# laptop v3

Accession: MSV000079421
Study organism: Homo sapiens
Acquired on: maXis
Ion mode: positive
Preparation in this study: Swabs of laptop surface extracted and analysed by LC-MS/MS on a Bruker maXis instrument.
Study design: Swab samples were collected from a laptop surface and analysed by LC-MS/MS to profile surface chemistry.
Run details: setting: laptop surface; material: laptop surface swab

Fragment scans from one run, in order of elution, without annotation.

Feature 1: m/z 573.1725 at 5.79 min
93.0691,6|143.0815,4|150.0595,4|171.1091,4|185.1332,7|189.1184,3|199.1478,4|209.0997,3|227.1282,4|227.2015,4|233.0788,6|253.1626,4|277.1763,7|301.2176,4|319.2265,5|381.0995,5|385.2367,7|399.2313,3|400.2365,4|451.1352,4|451.3025,4|457.2504,4|529.3245,4|531.3691,4|571.2897,4|571.3311,4|571.3829,7|573.1703,100

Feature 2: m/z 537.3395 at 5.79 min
104.0630,9|110.9993,10|117.0709,13|121.1034,12|151.0675,8|171.0657,11|173.1285,9|193.1203,21|195.1216,8|209.1476,9|227.1352,8|228.1038,9|230.1205,9|233.0773,12|277.2131,9|303.1361,12|331.2542,12|347.2189,21|351.2101,11|465.2481,10|465.2785,10|507.3467,9|519.3251,9|534.3549,11|534.3869,8|535.3257,43|535.3635,23|537.3390,100

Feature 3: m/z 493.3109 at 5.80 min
107.0624,5|112.0283,5|123.0476,6|147.0829,6|150.0459,5|150.0971,8|161.0943,7|177.0201,5|184.1255,5|185.1007,6|187.0783,6|188.0751,6|213.1827,6|241.1674,6|241.7885,5|243.1218,6|244.1443,6|245.1739,6|273.1864,9|333.2163,5|335.2211,7|349.2599,5|409.2682,6|451.3447,5|461.2825,6|490.2845,6|491.2870,14|493.3108,100

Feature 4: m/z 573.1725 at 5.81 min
125.0934,6|127.0761,5|145.1020,7|187.8543,6|201.1244,6|227.1277,6|234.1198,7|250.1474,8|291.1548,6|291.1888,6|307.1518,7|333.1715,6|335.2094,5|347.1754,5|359.1813,8|377.1829,6|381.0936,9|386.2266,7|403.2534,6|418.2887,5|539.3429,5|545.3495,5|555.3165,6|560.6599,6|571.2855,14|571.3371,7|571.3629,9|573.1718,100

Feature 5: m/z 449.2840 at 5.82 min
47.9943,15|71.0085,12|110.0708,14|112.0914,12|117.0722,12|127.0449,14|128.0655,13|131.0818,25|143.0791,13|146.0728,13|147.1153,12|148.0987,12|155.1010,14|165.0666,11|171.1169,19|175.1544,12|175.7998,15|182.0855,11|191.1090,12|192.1744,12|241.1519,13|321.2116,12|347.0595,13|351.1690,12|388.2290,12|432.1239,14|447.2793,15|449.2865,100

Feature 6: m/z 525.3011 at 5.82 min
68.0438,10|91.0667,12|105.0689,13|114.0686,12|123.1216,11|133.1027,12|135.1135,18|149.0586,11|149.0926,17|157.1092,10|173.0918,16|184.0760,19|199.1085,11|209.1518,11|217.1410,10|234.1502,13|247.1614,15|267.0973,12|317.2088,16|319.1833,12|323.1677,12|331.1926,10|369.2232,13|505.3130,13|522.3192,12|523.3209,34|523.3657,12|525.3038,100

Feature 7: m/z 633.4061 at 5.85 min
121.1040,6|183.0950,9|191.1102,8|247.1582,6|289.1751,10|291.1875,7|293.2108,6|307.1958,7|317.2054,6|321.1699,7|336.2220,6|337.1094,7|337.2347,12|339.1916,42|339.2427,6|340.1907,15|351.1844,9|365.1370,100|366.1435,16|375.2583,9|403.2437,7|419.2359,9|473.2896,6|518.3121,7|573.3502,6|573.3835,7|631.3685,25|631.4169,11

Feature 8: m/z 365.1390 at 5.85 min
71.9517,2|79.8725,2|89.0174,2|105.0333,15|106.0358,2|107.0665,2|119.0862,3|121.0167,2|122.0581,2|125.9689,2|128.0582,3|134.9625,3|144.0632,2|148.0841,2|152.0353,3|154.0477,2|160.9903,2|164.1118,2|166.9389,2|179.1111,2|180.1773,2|226.2514,2|243.0958,9|293.1920,3|294.8151,3|311.0992,2|318.3915,2|365.1359,100

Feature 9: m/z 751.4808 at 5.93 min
107.0829,3|155.1133,3|159.1139,4|171.1086,3|175.1095,3|184.0728,3|205.1217,3|211.0888,4|227.1349,3|263.1082,3|267.1545,4|283.0195,5|289.2114,3|365.1354,12|367.1407,4|407.2792,3|409.2505,3|410.2596,3|411.2487,3|422.2308,3|469.3522,4|491.3313,5|523.3133,3|748.4644,3|749.4218,4|749.4890,5|749.4987,4|751.4803,100

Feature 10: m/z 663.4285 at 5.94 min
105.0696,1|121.1007,2|127.0538,1|133.1010,1|135.0804,1|147.0792,1|157.1011,1|165.0910,1|183.1055,1|184.0763,2|187.1110,2|243.1048,2|244.1076,1|319.2257,1|337.2401,1|365.1358,44|365.2008,2|366.1396,21|367.1407,3|437.2275,1|463.2521,4|464.2481,2|495.3338,1|660.3818,1|661.4000,3|661.4129,2|661.4443,3|663.4299,100

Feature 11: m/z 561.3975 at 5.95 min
95.0861,7|107.0850,6|123.1263,4|133.1043,5|153.0252,4|157.0956,5|161.0953,5|161.1289,6|193.1199,7|205.1235,6|221.1477,5|227.1271,5|249.1470,6|267.1603,5|293.2084,5|315.1849,5|319.1799,5|345.2035,6|361.2340,5|365.1357,6|421.2527,5|429.2664,6|437.2487,6|447.2741,5|475.2575,5|558.3139,5|559.3298,11|561.3936,100

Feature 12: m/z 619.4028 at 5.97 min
111.0789,1|123.0885,1|139.0803,1|147.1226,1|153.0908,1|199.1450,1|207.1058,1|227.1961,1|263.1628,1|279.1993,1|317.2072,1|318.2104,2|321.2363,1|339.2280,1|359.2185,1|365.1270,1|376.2068,1|386.2514,1|419.2277,3|420.2299,2|475.2314,1|475.2617,1|530.3226,1|575.3773,1|603.4437,1|616.3583,1|617.3713,2|619.4027,100

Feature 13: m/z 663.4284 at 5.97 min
107.0819,4|121.0999,4|135.0757,7|163.1115,6|167.1061,7|171.1035,4|184.0728,6|187.1137,4|205.1226,7|223.1339,8|227.1266,5|243.1005,4|245.1409,7|313.2760,9|314.2785,5|317.2035,5|319.2279,5|333.2086,5|365.1354,49|366.1372,28|367.1454,6|463.2470,4|483.3698,4|490.3049,5|660.4372,4|661.4062,15|661.4291,12|663.4276,100

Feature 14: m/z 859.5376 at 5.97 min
149.0926,4|171.1007,6|184.0732,4|191.1008,3|203.0621,5|249.1538,4|253.1388,3|287.1478,3|299.1678,3|303.1570,4|311.2080,3|365.1261,5|419.2291,5|444.2063,3|513.3328,4|531.2801,3|545.3513,3|559.2695,3|561.3373,4|562.3423,3|595.3188,3|611.3129,4|773.4309,7|839.5577,3|856.5290,3|857.5128,8|857.5323,4|859.5380,100

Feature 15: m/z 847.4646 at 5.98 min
147.1226,6|171.0994,7|211.0932,8|235.0945,8|237.1112,7|279.1182,6|307.1538,7|313.2746,6|329.1925,7|347.1058,6|349.2012,8|429.1761,9|435.2258,6|438.3636,6|463.2863,8|503.2954,16|532.3625,7|591.2278,11|645.3917,6|659.3497,14|660.3632,9|685.4103,13|807.9968,21|843.5086,7|844.4792,6|845.4780,10|845.5407,12|847.4664,100

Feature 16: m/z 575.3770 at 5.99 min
96.0189,1|121.1014,1|159.0938,1|161.0986,1|190.0794,1|193.1183,2|209.0812,2|232.1309,1|240.0984,1|245.0866,1|249.1129,1|263.1168,2|263.2178,1|265.1442,1|301.1553,1|331.1813,1|333.1924,2|333.2185,1|365.1403,1|369.3033,1|371.2312,1|375.2035,3|391.2089,1|393.2195,1|417.2642,2|573.3067,3|573.3714,3|575.3763,100

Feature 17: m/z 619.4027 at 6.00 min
91.0591,4|143.0856,5|149.1022,4|151.1122,6|167.1074,4|171.9373,5|175.1171,7|191.1052,6|195.0965,6|221.1206,5|249.1458,4|267.1654,5|292.1678,5|305.2126,4|317.2002,8|319.2243,5|321.2399,8|325.1619,4|329.1689,6|333.2040,6|335.1214,9|374.9463,5|409.2289,5|425.3405,5|429.2611,5|617.3666,14|617.4119,12|619.4014,100

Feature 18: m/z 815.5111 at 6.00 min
125.0948,2|133.1001,3|135.0803,2|137.0939,2|149.0949,2|155.0700,3|184.1070,2|188.0587,3|199.0939,2|215.0945,2|223.0932,2|257.1409,2|287.1516,2|301.1604,2|309.2079,3|331.1769,2|359.2134,3|363.2558,2|375.1995,3|375.2313,3|391.2029,3|415.2486,3|506.3167,2|567.2902,3|729.4031,6|730.4105,4|813.5019,4|815.5113,100

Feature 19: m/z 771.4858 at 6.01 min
125.0932,2|133.1045,2|153.1334,2|155.0678,2|174.1005,2|199.0935,2|227.1263,2|243.1174,2|287.1406,2|295.2005,2|302.2053,2|311.1587,2|331.1707,2|332.1715,2|401.1737,2|403.2903,2|435.2215,2|439.3289,2|476.2547,2|523.2677,2|523.3041,2|573.3453,2|685.3745,4|686.3885,2|767.4486,2|767.4903,2|769.4656,2|771.4850,100

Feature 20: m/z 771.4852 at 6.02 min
153.0925,2|156.0956,2|157.0860,2|170.0900,2|171.1071,2|184.0720,2|199.0917,2|199.1421,2|207.0991,2|243.1187,3|250.1497,2|275.1323,2|383.1972,2|393.2195,2|398.2000,2|419.2292,3|436.2160,2|447.2686,2|463.2640,2|479.2834,2|487.2245,3|507.2755,2|507.3689,2|551.3146,3|685.3730,9|686.3841,2|719.4454,2|771.4849,100

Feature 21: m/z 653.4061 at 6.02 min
98.9832,3|121.1006,3|124.9994,6|125.0963,3|149.1281,3|151.1125,3|161.0925,3|163.1109,3|167.1097,3|173.0934,3|184.0730,65|185.0766,6|193.0837,3|248.1502,3|281.2127,3|295.1703,3|299.1914,3|383.2040,5|384.2002,3|431.2874,3|465.2925,9|466.2984,4|635.4028,3|650.4316,5|651.4149,17|651.4719,4|651.9034,5|653.3998,100

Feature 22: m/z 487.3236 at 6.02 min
95.0868,3|123.0774,2|133.1091,2|143.1052,2|150.1019,2|155.1009,2|157.1005,2|161.1334,2|167.0957,2|172.0833,2|218.1413,2|273.1699,2|287.1529,2|313.1262,2|317.6856,2|322.7387,2|339.2351,2|368.2817,2|383.2735,2|383.8318,2|385.2318,2|387.2093,2|419.1714,2|419.2449,2|421.2057,2|469.4268,2|485.3454,3|487.3242,100

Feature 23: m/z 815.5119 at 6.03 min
123.0796,8|131.0841,7|145.1066,7|173.0989,8|177.0544,9|217.1249,7|227.1363,7|235.1719,8|263.1516,8|287.1366,7|297.1791,7|307.2597,7|309.1705,8|317.2144,6|333.1970,7|359.2132,8|383.2030,10|391.2054,8|397.2249,7|453.2602,10|453.3162,8|459.2829,8|463.2547,7|487.2269,7|503.3141,10|543.3200,7|813.4712,13|815.5112,100

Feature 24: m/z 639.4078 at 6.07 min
125.0008,1|155.0692,3|156.0775,2|171.0658,3|171.1152,2|184.0734,21|185.0797,1|186.0854,2|199.0922,2|200.1035,1|215.0887,2|243.1182,2|287.1465,2|308.1984,1|347.1664,1|363.2472,2|365.1353,8|375.1965,2|376.1989,2|391.1921,2|471.2731,1|513.2561,2|553.2980,7|554.2977,3|568.3229,2|636.4038,2|637.4099,2|639.4073,100

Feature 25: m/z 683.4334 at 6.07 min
105.0714,2|109.0635,2|111.0434,3|153.0891,3|159.0792,2|163.0785,2|181.0827,2|183.1176,2|184.0715,3|188.0670,2|199.0974,2|215.0894,2|230.1357,2|244.1262,2|301.1328,2|329.2065,2|383.2082,5|391.2152,2|403.2828,2|405.2608,2|406.2554,3|435.2179,3|507.3006,2|597.3226,5|598.3258,4|664.3937,2|681.4291,7|683.4334,100

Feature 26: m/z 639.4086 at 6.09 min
98.9846,2|111.0442,2|125.0009,7|127.0375,2|142.0620,2|145.1018,2|156.0768,2|157.0860,2|159.1189,3|161.0901,2|166.0639,2|171.0607,3|173.0981,2|184.0737,30|185.0787,2|199.0912,4|215.0865,2|227.1378,2|243.1239,3|287.1406,2|365.1346,7|383.2047,2|419.2300,2|437.3298,2|553.2986,6|637.3194,2|637.3925,2|639.4064,100

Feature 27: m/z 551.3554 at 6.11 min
111.0409,2|125.0576,1|127.0361,2|155.0709,2|156.0742,3|171.0627,2|186.0876,2|197.0792,1|199.0939,3|200.1114,1|215.0878,3|233.1147,1|244.1307,1|249.1505,1|259.1128,2|267.1220,1|287.1479,2|303.1456,1|339.2473,1|421.2260,1|465.2452,6|466.2521,1|473.3416,3|474.3454,1|548.3751,1|549.3494,2|549.3568,2|551.3550,100

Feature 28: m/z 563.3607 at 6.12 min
150.0653,2|165.1375,2|170.1246,2|211.0958,2|235.1675,2|249.1474,2|249.2302,2|251.1271,3|267.1522,8|306.1661,3|319.2221,3|321.1901,3|331.1635,2|345.2012,3|351.1789,3|362.2104,2|365.1452,3|391.2913,2|417.2723,2|443.2902,2|447.2726,5|521.2635,3|523.2837,3|547.3527,6|560.3008,4|560.3762,6|561.3367,36|563.3571,100

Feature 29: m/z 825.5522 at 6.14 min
111.0808,4|124.0477,3|148.1396,3|164.2135,3|169.0869,3|183.1100,4|184.0727,6|213.1272,4|246.1585,4|269.1320,4|289.2043,3|291.1962,3|301.1791,3|319.2252,3|353.1895,3|435.2525,3|437.1979,3|453.3297,3|455.2477,3|506.2223,3|509.2738,3|529.3496,3|822.4995,4|823.4130,27|823.4902,3|823.5068,5|823.5750,3|825.5527,100

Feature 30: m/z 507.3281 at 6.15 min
97.1151,2|107.0476,2|119.0785,2|125.0574,2|136.1198,2|155.0684,6|156.0754,2|157.1132,2|162.9798,2|164.0912,2|166.0841,2|171.0612,5|196.1002,2|227.1323,2|234.1406,2|241.0650,2|243.1162,5|312.2045,3|381.1841,4|393.3057,2|419.3094,3|421.2157,4|456.3174,2|457.2694,2|505.3132,7|505.3467,4|505.6674,2|507.3270,100

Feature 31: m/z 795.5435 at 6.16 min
97.1025,2|109.1027,1|133.0997,2|151.0808,1|153.0937,1|171.1047,2|183.1084,1|220.1871,1|233.1975,1|254.1312,1|280.2069,1|325.6672,1|422.2342,1|436.3141,1|443.2686,1|452.3076,2|479.2818,2|484.2378,2|501.3509,1|503.3001,1|527.3395,2|675.4681,3|676.4628,2|778.5653,2|791.5231,2|792.5125,2|793.4926,2|795.5419,100

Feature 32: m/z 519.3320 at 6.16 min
107.0869,2|121.1006,2|123.0788,3|125.0959,5|153.0902,2|171.1001,2|177.1133,2|189.1607,2|223.0860,2|227.1283,2|228.1260,2|245.1343,4|246.1359,3|253.1443,2|293.2245,2|311.2591,3|333.8210,2|357.2614,2|481.3470,2|482.3521,2|499.3709,2|501.3326,2|503.3450,2|512.2488,2|516.2824,2|516.3242,2|517.3690,11|519.3319,100

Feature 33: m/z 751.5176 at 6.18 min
93.0720,1|107.0869,1|121.0997,2|129.0699,1|137.1319,1|159.0812,1|174.1004,1|193.0878,1|193.1195,1|211.0912,1|257.1475,1|335.1888,1|363.2593,1|404.2516,1|431.2343,1|440.2387,1|445.3042,1|451.3061,1|545.3521,1|632.4413,1|717.4602,1|747.4167,2|747.4600,2|748.4219,1|748.4910,1|749.4514,2|749.5746,1|751.5159,100

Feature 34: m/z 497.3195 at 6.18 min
83.9943,2|95.0867,3|104.1278,2|109.0965,2|121.1107,2|141.0878,2|144.0774,3|145.1032,2|159.1238,2|177.1114,2|177.1363,2|190.1204,2|191.0896,2|209.1134,2|217.1432,2|227.1228,2|245.1377,2|279.2254,2|304.1545,2|305.2184,2|353.2735,2|423.3590,3|431.2846,2|479.3842,2|481.3499,2|494.3047,2|495.3358,4|497.3192,100

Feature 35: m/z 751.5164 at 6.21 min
109.1023,1|125.0951,1|181.1714,1|191.1015,1|199.0970,1|207.0991,1|225.1398,1|238.9671,1|261.1833,1|267.1175,1|269.1374,1|272.1517,1|293.2099,1|294.1322,1|319.1971,1|359.2302,1|361.2302,1|403.2033,1|411.2332,1|435.2252,1|437.2243,1|565.3464,1|633.3362,1|693.4714,1|710.4904,1|748.4465,1|749.4692,3|751.5161,100

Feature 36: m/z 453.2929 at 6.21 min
95.0844,3|102.0682,2|110.0729,2|127.1096,3|131.0862,3|133.0850,3|135.1193,2|137.0961,3|137.1334,2|146.0606,2|149.0945,2|167.1547,3|168.1047,2|183.0824,3|189.1209,2|225.1129,2|239.1147,2|245.1358,2|253.0895,2|297.1720,2|321.2362,2|336.1652,2|407.2666,2|437.2457,2|450.8246,2|451.2606,2|451.2993,4|453.2918,100

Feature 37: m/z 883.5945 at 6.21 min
105.0736,2|124.0521,1|159.0804,2|164.1215,1|183.0715,1|186.0839,2|283.1223,1|325.1544,1|327.2664,1|337.2356,1|341.2193,1|351.2170,1|416.2436,1|541.3151,1|557.2882,1|557.3804,2|569.3312,1|593.2714,1|637.3896,1|687.4037,1|707.4439,1|709.3920,1|711.4342,1|863.4871,1|879.5419,2|880.5252,2|881.5699,7|883.5953,100

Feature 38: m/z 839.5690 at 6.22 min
119.0817,1|133.0998,1|137.1311,1|165.0968,1|171.0969,1|184.0725,1|191.1445,1|203.1769,1|233.0739,1|249.1551,1|265.1117,1|283.2628,1|325.1840,1|327.2872,1|463.2982,1|491.2520,1|533.2863,1|573.3783,1|657.3669,1|715.3648,1|741.3451,1|752.5348,1|835.4557,1|835.5178,1|836.5502,1|837.4934,2|837.5416,2|839.5680,100

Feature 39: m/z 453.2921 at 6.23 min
104.0264,3|121.0975,4|127.0715,3|147.0983,3|171.1166,3|177.1337,3|179.1172,3|181.0778,3|189.1659,5|198.1056,3|205.1614,3|209.1202,3|213.1708,3|263.2080,3|273.2519,3|275.2024,4|293.1710,4|293.2189,3|307.2560,3|321.2362,3|343.2169,3|352.2278,3|423.1790,3|437.3220,3|450.2714,5|451.3011,10|451.3426,4|453.2921,100

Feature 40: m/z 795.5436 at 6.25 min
147.0815,1|184.0709,1|193.1212,1|197.1253,1|259.1715,1|307.1865,1|324.1768,1|435.2478,1|455.2738,1|463.2953,1|791.4656,1|791.9797,1|792.5035,1|793.5168,1|795.5434,100

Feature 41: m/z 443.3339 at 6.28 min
95.0917,4|123.1171,4|125.0599,7|134.1021,4|135.1196,4|141.0761,4|145.1005,4|157.1005,4|161.1018,5|172.0834,4|183.1335,4|188.0451,4|194.0425,4|199.1505,4|207.1717,4|213.1652,4|224.0842,4|236.1170,5|244.1567,4|245.1427,4|251.2084,4|251.7438,4|269.0899,4|281.1451,5|307.2354,4|310.1913,4|441.3190,8|443.3342,100

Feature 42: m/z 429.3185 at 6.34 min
112.0492,1|112.0808,2|135.0779,2|136.1200,1|147.0163,2|147.1200,1|159.1138,1|165.0889,2|167.1470,2|169.0420,1|170.0960,1|175.1153,1|200.1535,1|206.1967,1|208.1402,2|211.1520,2|217.0412,1|217.1057,2|219.1381,1|239.1117,1|263.0629,1|281.2383,1|285.3049,2|295.1393,2|320.1715,2|367.3491,1|423.1218,2|429.3186,100

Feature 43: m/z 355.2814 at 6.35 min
63.9107,5|91.0495,6|107.0828,5|123.0773,6|125.0642,6|130.0728,6|131.0886,6|137.0939,6|138.9442,6|149.9703,5|152.0622,5|158.0520,5|159.1264,6|163.9894,4|186.0839,4|193.0865,6|227.0596,9|237.1416,6|237.1692,6|256.1708,6|279.8760,4|295.2520,5|322.8672,5|328.3755,6|329.9991,6|353.2642,10|353.3559,6|355.2821,100

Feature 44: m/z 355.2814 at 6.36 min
91.0591,6|91.9570,6|97.9735,5|105.0655,6|107.0849,5|121.1020,5|123.0840,6|128.0621,7|161.1295,6|168.0935,5|177.1073,8|181.0993,5|193.0934,5|193.1238,6|202.8183,6|211.1607,6|219.2029,7|223.1630,7|227.0716,5|270.2230,6|277.7078,6|300.0072,6|303.2502,6|305.1683,5|317.1400,7|349.9476,6|353.2700,11|355.2814,100

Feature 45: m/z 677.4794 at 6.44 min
103.0532,6|105.0696,7|109.1050,8|125.0955,7|149.1014,7|171.0996,8|173.1326,7|177.1630,7|181.0887,7|184.0730,11|185.1348,7|189.1252,6|209.0854,6|237.1296,7|297.1759,6|299.1434,6|335.2166,6|349.2310,6|351.2449,9|352.2589,7|355.2776,6|365.1967,7|477.2363,7|489.3154,6|491.3105,6|591.4088,6|675.4346,16|677.4792,100

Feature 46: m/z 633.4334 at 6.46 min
105.0689,7|117.0747,7|119.0920,7|123.1154,9|145.0928,8|149.1323,10|161.1335,7|167.0855,6|171.0997,9|183.1094,10|209.1274,7|275.1655,6|277.1714,8|317.1770,36|318.1809,10|321.2413,9|322.1497,9|337.2397,7|338.1630,9|345.2343,9|346.2376,8|365.1425,10|460.2793,7|531.3187,7|602.6135,7|630.4088,11|631.4096,15|633.4328,100

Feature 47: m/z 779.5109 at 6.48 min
106.0708,9|161.1295,9|165.0894,10|167.0751,7|245.2298,11|249.1505,8|261.1538,9|279.1646,9|289.1830,9|318.2459,9|357.8673,7|367.2387,8|369.2651,7|379.2405,9|383.1764,7|396.2262,7|425.2023,7|433.3068,7|551.3289,11|616.3496,7|693.9675,8|761.5094,9|775.4796,7|776.4416,7|776.5104,7|777.4319,9|777.4880,26|779.5094,100

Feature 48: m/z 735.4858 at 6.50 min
125.0943,5|156.1999,5|159.0796,5|172.9504,5|189.1072,4|193.1735,5|227.1301,6|231.2136,5|267.1458,6|309.1324,5|335.2164,6|337.2307,5|338.1956,5|345.2388,5|371.1436,5|384.2174,7|417.2208,5|475.3036,6|493.2772,6|493.3391,6|507.2813,7|514.8090,5|561.3392,5|574.6266,5|715.4629,5|732.4250,8|733.4757,16|735.4844,100

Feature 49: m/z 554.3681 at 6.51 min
125.0665,4|125.0924,4|141.0949,4|159.1143,9|191.0636,4|191.8821,4|209.1139,4|227.1387,4|240.1376,4|245.1349,5|265.1454,5|267.1569,6|268.1185,4|313.1624,4|317.2001,5|371.2355,4|371.2483,6|459.3362,4|470.2757,4|487.3543,5|493.3157,7|499.3081,8|545.3723,5|551.3436,18|551.3830,10|552.3621,10|552.4415,4|554.3696,100

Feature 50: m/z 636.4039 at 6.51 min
95.0877,6|155.1037,6|167.1050,8|187.1086,5|229.1951,4|243.1713,6|269.1615,4|289.1571,5|311.2860,4|315.1527,5|317.1712,11|325.1826,4|349.1703,6|351.2130,7|361.2798,4|415.2881,5|417.3200,6|423.3123,8|451.3146,8|473.3642,5|475.3306,7|621.3954,5|621.4266,5|633.3214,21|633.4263,45|634.3242,14|634.4349,13|636.4031,100

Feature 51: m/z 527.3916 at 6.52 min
107.0864,5|119.0883,6|133.1031,5|135.1116,5|149.0938,4|157.0809,4|159.1176,3|160.1188,4|183.1199,6|187.1461,4|189.0826,5|189.1646,5|189.1947,3|221.1444,5|227.0602,4|235.1389,3|275.2245,4|281.1649,4|320.2141,5|325.1545,4|337.2709,4|354.0702,4|367.2843,4|451.3269,5|454.4463,3|524.8471,3|525.8425,4|527.3900,100
